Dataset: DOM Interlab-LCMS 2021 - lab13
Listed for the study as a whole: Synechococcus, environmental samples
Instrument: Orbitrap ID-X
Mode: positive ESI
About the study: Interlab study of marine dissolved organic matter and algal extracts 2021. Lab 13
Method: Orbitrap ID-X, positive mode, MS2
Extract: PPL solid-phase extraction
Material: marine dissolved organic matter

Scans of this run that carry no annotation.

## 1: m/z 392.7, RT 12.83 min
201.3;100 | 231.4;51 | 169.3;13 | 143.2;12 | 111.2;11 | 202.3;11 | 263.4;11 | 175.3;8 | 187.3;8 | 125.2;8 | 69.1;7 | 157.2;6 | 89.1;6 | 71.2;4 | 232.4;4 | 392.7;4 | 97.2;4.

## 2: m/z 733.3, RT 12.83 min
89.1;100 | 133.2;80 | 733.3;44 | 547.9;37 | 177.3;26 | 173.5;24 | 717.2;16 | 716.2;14 | 173.5;10 | 87.1;10 | 130.2;9 | 117.2;8 | 85.2;8 | 548.9;8 | 506.9;8 | 301.6;7 | 175.3;7 | 109.2;6 | 257.5;6 | 212.7;6 | 221.4;6 | 119.2;6 | 536.8;5 | 262.0;5 | 307.0;5 | 566.1;5 | 93.9;5 | 116.0;5 | 466.3;5 | 122.1;4 | 83.1;4.

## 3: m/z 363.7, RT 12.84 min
89.1;100 | 195.3;85 | 133.2;49 | 363.6;22 | 151.2;16 | 177.3;9 | 173.5;8 | 196.3;8 | 107.2;7 | 331.6;6 | 71.2;6 | 95.2;5 | 130.2;4 | 363.6;4 | 85.2;4 | 363.7;3.

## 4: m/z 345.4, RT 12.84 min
345.4;100 | 345.5;12 | 345.6;11 | 313.5;8 | 153.2;8 | 285.5;6 | 313.5;6 | 345.5;6 | 121.2;5 | 271.4;5 | 90.1;5 | 251.4;4 | 146.9;4 | 133.2;4 | 67.1;4 | 119.2;4 | 113.2;4 | 223.3;3 | 146.8;3 | 146.8;3 | 199.2;3 | 303.2;2 | 77.9;2 | 91.1;2 | 243.3;2 | 146.9;2 | 303.1;2.

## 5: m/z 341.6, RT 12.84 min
291.5;100 | 341.6;87 | 309.5;23 | 292.5;21 | 95.2;21 | 263.5;20 | 341.7;19 | 327.6;17 | 273.5;15 | 341.6;14 | 83.2;13 | 109.2;13 | 69.1;13 | 121.2;12 | 81.2;12 | 133.2;11 | 173.5;11 | 341.7;5.

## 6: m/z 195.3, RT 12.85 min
89.1;100 | 133.2;29 | 173.5;18 | 195.3;13 | 114.1;11 | 93.2;8 | 73.0;7 | 173.5;7 | 102.8;6 | 132.1;6 | 195.3;5 | 75.2;5 | 99.7;5 | 107.2;4 | 158.4;4 | 107.2;4 | 131.0;4 | 192.1;4.

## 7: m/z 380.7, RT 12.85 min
195.3;100 | 89.1;52 | 133.2;28 | 196.3;6 | 151.2;6 | 177.3;5 | 107.2;4 | 363.7;3.

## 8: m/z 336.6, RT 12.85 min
151.2;100 | 89.1;60 | 117.2;24 | 73.1;18 | 133.2;13 | 71.2;9 | 221.4;9 | 179.3;8 | 130.2;7 | 85.2;7 | 59.1;6 | 291.5;5 | 319.6;5 | 152.3;5 | 107.2;4 | 305.5;4 | 305.6;4.

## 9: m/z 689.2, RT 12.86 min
89.1;100 | 133.2;76 | 689.2;50 | 503.8;32 | 177.3;26 | 173.5;21 | 672.2;20 | 87.1;11 | 673.2;10 | 504.8;10 | 130.2;9 | 257.5;8 | 85.2;7 | 117.2;7 | 221.4;6 | 309.5;5 | 459.7;4 | 301.6;4 | 90.2;4 | 175.3;4 | 97.2;3 | 109.2;3.

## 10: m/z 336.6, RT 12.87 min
221.4;100 | 151.2;69 | 89.1;48 | 117.2;39 | 179.3;9 | 133.2;9 | 71.2;8 | 59.1;8 | 85.2;7 | 305.5;5 | 73.1;5 | 319.6;5 | 319.6;4 | 107.2;4.

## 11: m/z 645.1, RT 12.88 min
89.1;100 | 133.2;82 | 645.1;65 | 628.1;38 | 459.7;33 | 177.3;29 | 629.1;16 | 130.2;13 | 85.2;12 | 173.5;10 | 257.5;10 | 87.1;9 | 301.6;9 | 460.7;8 | 221.4;7 | 117.2;7 | 134.2;4 | 131.2;4 | 283.5;3 | 90.2;3 | 97.2;3.

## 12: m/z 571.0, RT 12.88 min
89.1;100 | 371.6;90 | 133.2;87 | 571.0;37 | 177.3;30 | 372.6;25 | 554.0;22 | 555.0;12 | 173.5;11 | 87.1;8 | 283.5;6 | 85.2;6 | 103.1;6 | 134.2;5 | 327.5;5 | 90.2;5 | 221.4;5 | 130.2;4 | 315.6;4 | 239.4;4 | 570.9;3.

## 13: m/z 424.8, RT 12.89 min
239.4;100 | 89.1;51 | 133.2;45 | 240.4;8 | 177.3;7 | 407.7;6 | 130.2;5 | 151.2;5 | 195.3;4.

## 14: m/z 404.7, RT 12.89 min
203.3;100 | 231.4;48 | 217.4;47 | 373.6;45 | 125.2;40 | 189.3;32 | 97.2;24 | 139.2;23 | 185.3;22 | 153.3;20 | 135.3;19 | 245.4;17 | 121.2;16 | 83.2;15 | 107.2;14 | 153.2;13 | 387.7;10 | 404.7;6.

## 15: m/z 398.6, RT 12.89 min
398.6;100 | 354.6;35 | 380.6;23 | 95.2;14 | 149.2;11 | 109.2;10 | 163.3;10 | 362.6;8 | 121.2;7 | 164.2;7 | 355.6;7 | 208.3;6 | 322.5;6 | 210.3;6 | 119.2;6 | 150.2;6 | 135.3;5 | 189.4;5.

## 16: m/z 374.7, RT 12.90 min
311.5;100 | 293.5;36 | 325.6;25 | 265.5;21 | 312.5;19 | 237.5;17 | 111.2;13 | 275.5;11 | 95.2;9 | 247.5;7 | 294.5;7 | 81.2;7 | 121.2;6 | 109.2;6 | 135.3;6 | 326.6;5.

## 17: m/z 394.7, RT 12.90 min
195.3;100 | 89.1;59 | 394.7;46 | 377.7;43 | 133.2;33 | 71.2;20 | 85.2;16 | 87.1;11 | 331.6;11 | 363.6;11 | 378.7;10 | 196.3;8 | 177.3;8 | 151.2;7 | 335.6;7 | 95.2;5 | 133.2;5 | 69.1;5 | 107.2;4 | 103.1;4.

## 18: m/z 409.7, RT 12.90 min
409.7;100 | 409.7;12 | 210.4;11 | 195.3;8 | 89.1;5 | 377.6;4 | 133.2;4 | 359.6;4 | 109.2;4 | 196.3;3 | 95.2;3 | 107.2;3 | 133.2;2 | 123.2;2 | 409.8;2 | 81.2;2 | 119.2;2 | 345.6;2 | 331.6;2 | 359.7;2 | 146.9;1 | 146.8;1 | 146.9;1.

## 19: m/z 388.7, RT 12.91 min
293.5;100 | 339.6;61 | 307.5;52 | 261.5;49 | 95.2;48 | 289.5;43 | 325.6;38 | 81.2;38 | 109.2;29 | 67.1;24 | 279.5;21 | 294.5;21 | 123.2;21 | 243.5;20 | 121.2;19 | 263.5;18.

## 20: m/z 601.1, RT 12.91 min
89.1;100 | 133.2;70 | 601.1;44 | 584.0;38 | 415.7;27 | 177.3;25 | 585.0;17 | 85.2;14 | 257.5;8 | 301.6;6 | 87.1;6 | 117.2;6 | 416.7;6 | 221.4;5 | 173.5;4 | 134.2;4 | 90.2;4 | 131.2;4 | 130.2;3.

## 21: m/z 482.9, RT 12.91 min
283.5;100 | 89.1;76 | 133.2;56 | 465.8;27 | 177.3;19 | 284.5;12 | 466.8;8 | 71.2;8 | 482.9;7 | 85.2;6 | 239.4;5 | 195.3;4 | 482.8;4 | 130.2;4 | 134.2;4 | 87.1;3 | 103.1;3.

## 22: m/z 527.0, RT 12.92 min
327.5;100 | 133.2;85 | 89.1;80 | 177.3;24 | 509.9;23 | 527.0;19 | 328.5;18 | 510.9;11 | 527.0;9 | 71.2;8 | 173.5;8 | 134.2;7 | 130.2;6 | 85.2;6 | 283.5;6 | 109.2;4 | 239.4;4 | 90.2;4 | 87.1;3.

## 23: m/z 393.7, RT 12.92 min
393.7;100 | 195.3;46 | 377.7;26 | 89.1;24 | 133.2;15 | 71.2;9 | 173.5;7 | 85.2;6 | 85.1;4 | 177.3;4 | 151.2;3 | 109.2;3 | 69.1;3 | 393.7;3 | 95.2;3 | 81.2;3 | 137.3;2 | 123.2;2 | 87.1;2.

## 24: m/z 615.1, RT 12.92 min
89.1;100 | 133.2;80 | 415.7;78 | 615.1;41 | 177.3;21 | 416.7;19 | 598.1;12 | 87.1;7 | 134.2;6 | 371.6;5 | 221.4;5 | 265.4;4 | 599.1;4 | 173.5;3 | 85.2;3 | 90.2;3 | 239.4;3.

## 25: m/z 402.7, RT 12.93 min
353.6;100 | 307.6;61 | 95.2;53 | 215.4;52 | 201.3;49 | 303.5;36 | 81.2;36 | 335.6;33 | 109.2;31 | 321.6;29 | 385.7;25 | 123.2;22 | 83.2;22 | 137.3;20 | 229.4;19 | 293.5;19 | 97.2;19 | 386.7;6.

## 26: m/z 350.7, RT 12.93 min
151.2;100 | 89.1;68 | 71.2;47 | 87.1;41 | 333.6;35 | 85.2;30 | 133.2;18 | 319.5;12 | 334.6;8 | 152.3;7 | 291.5;6 | 173.5;5 | 69.1;5 | 95.2;4 | 107.2;4 | 133.2;4.

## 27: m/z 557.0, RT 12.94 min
89.1;100 | 133.2;72 | 540.0;49 | 557.0;33 | 541.0;29 | 371.6;28 | 177.3;23 | 85.2;17 | 257.5;11 | 130.2;9 | 173.5;7 | 372.6;7 | 117.2;7 | 301.6;7 | 134.2;5 | 221.4;5 | 87.1;5 | 90.2;5 | 73.1;4.

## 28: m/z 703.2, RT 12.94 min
89.1;100 | 133.2;87 | 503.8;58 | 703.2;41 | 177.3;26 | 173.5;20 | 504.8;19 | 87.1;11 | 686.2;7 | 221.4;6 | 687.2;6 | 130.2;6 | 134.2;5 | 131.2;5 | 117.2;3 | 175.3;3 | 85.2;3.

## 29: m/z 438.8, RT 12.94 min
239.4;100 | 89.1;63 | 133.2;48 | 421.8;34 | 71.2;11 | 177.3;9 | 240.4;8 | 85.2;8 | 422.8;8 | 151.2;5 | 195.3;5 | 438.9;4 | 103.1;4 | 109.2;3.

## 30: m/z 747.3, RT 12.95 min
89.1;100 | 133.2;77 | 547.9;46 | 747.3;35 | 173.5;31 | 177.3;28 | 548.9;15 | 87.1;14 | 173.5;8 | 134.2;6 | 130.2;6 | 221.4;5 | 731.3;5 | 131.2;4 | 265.4;4 | 175.3;3 | 747.4;3 | 109.2;3 | 94.1;3 | 730.3;3 | 521.1;3.

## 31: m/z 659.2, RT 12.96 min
89.1;100 | 133.2;94 | 459.7;79 | 659.2;58 | 177.3;29 | 460.7;18 | 642.1;9 | 87.1;8 | 130.2;8 | 221.4;6 | 643.1;5 | 415.7;5 | 131.2;4 | 283.5;4 | 134.2;4 | 371.6;4 | 173.5;4 | 85.2;3.

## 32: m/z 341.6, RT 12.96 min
291.5;100 | 341.6;45 | 263.5;22 | 292.5;16 | 121.2;13 | 173.5;10 | 95.2;10 | 341.7;9 | 81.2;9 | 107.2;9 | 93.2;8 | 309.5;8 | 135.3;7 | 69.1;6 | 83.2;6 | 149.3;6 | 109.2;5.

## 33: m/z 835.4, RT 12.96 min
133.2;100 | 89.1;89 | 637.0;40 | 636.0;39 | 835.4;35 | 177.3;30 | 173.5;15 | 402.6;15 | 535.9;15 | 146.9;14 | 819.4;14 | 791.0;13 | 287.4;12 | 510.5;11 | 182.0;11 | 135.0;11 | 388.9;10 | 146.9;10 | 137.5;9 | 146.8;9 | 134.2;9 | 146.9;9 | 126.8;9 | 153.4;8 | 115.8;8 | 130.1;8 | 135.7;8 | 98.9;8 | 122.5;7 | 121.7;7 | 116.1;7 | 107.2;7 | 116.1;7 | 109.0;7 | 98.2;6 | 95.1;5.

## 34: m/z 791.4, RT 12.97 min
133.2;100 | 591.9;74 | 89.1;73 | 791.4;62 | 177.3;38 | 592.9;34 | 130.2;11 | 87.1;10 | 221.4;10 | 173.5;9 | 175.3;6 | 173.5;6 | 134.2;6 | 131.2;5 | 353.6;5 | 283.5;4 | 592.0;4 | 265.4;4 | 761.9;3 | 90.2;3 | 500.7;3 | 636.7;3.

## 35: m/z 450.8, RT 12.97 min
215.3;100 | 243.4;38 | 289.5;21 | 89.1;19 | 133.2;9 | 173.5;9 | 321.5;9 | 216.3;9 | 450.8;8 | 71.2;8 | 201.3;7 | 450.7;6 | 244.4;5 | 83.2;5 | 109.2;5 | 125.2;5 | 95.2;4 | 115.2;4.

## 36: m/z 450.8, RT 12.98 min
215.3;100 | 243.4;35 | 89.1;34 | 173.5;30 | 289.5;23 | 133.2;16 | 450.7;14 | 450.8;14 | 71.2;11 | 216.3;9 | 83.2;7 | 109.2;6 | 201.3;6 | 244.4;6 | 95.2;6 | 239.4;6 | 85.2;5 | 173.3;5 | 415.7;3.

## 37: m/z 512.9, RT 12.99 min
89.1;100 | 133.2;81 | 327.5;58 | 495.9;58 | 496.9;29 | 512.9;27 | 177.3;25 | 513.0;15 | 71.2;14 | 85.2;13 | 328.5;12 | 257.5;10 | 130.2;10 | 173.5;7 | 301.6;7 | 134.2;5 | 221.4;5 | 90.2;4 | 283.5;4 | 73.1;4.

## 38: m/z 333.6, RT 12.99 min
89.1;100 | 151.2;77 | 71.2;74 | 251.3;68 | 85.2;55 | 133.2;25 | 301.5;13 | 130.2;12 | 165.2;11 | 333.6;10 | 252.3;8 | 173.5;7 | 333.6;7 | 333.6;6 | 333.5;6 | 87.1;5 | 292.4;5 | 83.2;5 | 95.1;5 | 333.7;4 | 233.3;3.

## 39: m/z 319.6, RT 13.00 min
89.1;100 | 279.4;94 | 71.2;88 | 85.2;60 | 278.5;59 | 151.2;40 | 166.3;30 | 59.1;27 | 319.5;25 | 133.2;21 | 291.5;15 | 219.3;15 | 69.1;12 | 319.6;12 | 279.5;10 | 173.5;9 | 249.4;8 | 201.2;6.

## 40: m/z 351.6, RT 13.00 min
319.5;100 | 291.5;48 | 151.2;24 | 320.5;23 | 249.4;20 | 89.1;16 | 334.6;14 | 235.4;13 | 152.3;11 | 71.2;11 | 292.5;7 | 69.1;7 | 95.2;6 | 207.3;6 | 147.3;6 | 109.2;5.
